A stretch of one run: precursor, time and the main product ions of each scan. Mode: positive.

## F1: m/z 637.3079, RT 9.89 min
strong (>30%): 337.0242 393.0863 525.1816 581.2442 582.2469
medium (5-30%): 123.0404 209.0803 239.0407 338.0322 394.0934 469.1171 526.1824 583.2473 637.3079

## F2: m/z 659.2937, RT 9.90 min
strong (>30%): 659.2892
weak (<5%): 97.0621 111.0776 123.0393 137.0563 181.0829 209.0810 237.1120 265.1079 385.1816 582.2438 583.2437

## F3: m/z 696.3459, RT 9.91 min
strong (>30%): 581.2449 659.2886
medium (5-30%): 337.0233 393.0868 525.1818 582.2468 637.3082 638.3097 660.2924
weak (<5%): 123.0381 239.0482

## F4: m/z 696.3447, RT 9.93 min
strong (>30%): 581.2435 637.3041 659.2897
medium (5-30%): 123.0385 137.0539 197.0781 209.0787 251.1247 337.0216 393.0896 525.1846 582.2487 638.3074 660.2947

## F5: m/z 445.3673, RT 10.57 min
strong (>30%): 445.3658
medium (5-30%): 123.0385 443.3501
weak (<5%): 137.0535 181.0831 221.1156 235.1301 237.1072 237.1438 255.1210 443.2227

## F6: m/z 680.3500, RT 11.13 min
strong (>30%): 643.2942
medium (5-30%): 223.0513 271.2071 279.1131 453.1230 509.1866 510.1900 565.2491 621.3110 644.2969
weak (<5%): 335.1792

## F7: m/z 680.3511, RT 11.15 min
strong (>30%): 643.2947
medium (5-30%): 223.0510 271.2117 279.1142 335.1756 453.1255 509.1886 565.2500 644.2965
weak (<5%): 510.1877

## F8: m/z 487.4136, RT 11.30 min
strong (>30%): 487.4153
medium (5-30%): 181.0866 485.3968
weak (<5%): 123.0369 123.0807 137.0551 164.0757 165.0521 209.0759 211.0934 221.1102 255.1202 265.1026 267.1186

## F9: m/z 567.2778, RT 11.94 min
strong (>30%): 123.0382 282.2787 310.3124
medium (5-30%): 137.0562 181.0810 191.0700 193.0862 267.1185 279.1224 283.2836 309.3282 311.3142 323.1454 327.3380

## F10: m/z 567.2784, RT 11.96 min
strong (>30%): 123.0396 282.2788 310.3112
medium (5-30%): 181.0798 195.0961 209.0768 237.1100 267.1203 281.2977 283.2838 299.3067 309.3256 311.3168 327.3362

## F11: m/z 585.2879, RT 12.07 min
strong (>30%): 121.0599 123.0393 137.0562 181.0795 193.0842 195.0970 209.0752 255.1177 267.1187 269.1351 295.1491 309.1321 325.1599 329.1602

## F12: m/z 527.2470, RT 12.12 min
strong (>30%): 121.0601 123.0391 123.0765 137.0533 139.0728 181.0824 183.0626 193.0847 209.0777 223.0938 237.1110 251.1249
medium (5-30%): 163.0717 351.1777

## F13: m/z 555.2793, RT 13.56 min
strong (>30%): 123.0391 137.0533 181.0826 193.0809 237.1101 253.1068 295.1490
medium (5-30%): 179.0656 209.0791 223.0948 255.1223 281.1364 309.1693 311.1481

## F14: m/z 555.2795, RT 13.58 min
strong (>30%): 121.0582 123.0393 137.0550 181.0822 209.0780 235.1300 237.1108 251.1288 255.1222 295.1519 313.1625
medium (5-30%): 195.0985 197.0793 267.1213

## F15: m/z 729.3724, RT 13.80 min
strong (>30%): 123.0386 685.4363 686.4402
medium (5-30%): 137.0543 165.0531 181.0817 193.0832 223.0898 255.1180 267.1208 313.1637 329.1597 369.1917 727.6261

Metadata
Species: Homo sapiens
Instrument: maXis
Sample: clinical group: cystic fibrosis; method: Bruker maXis Impact II, C18 reversed-phase LC-MS/MS; extract: ethyl acetate and methanol; material: sputum
Project: Longitudinal CF Sputum Samples
Tags: Cystic Fibrosis
MassIVE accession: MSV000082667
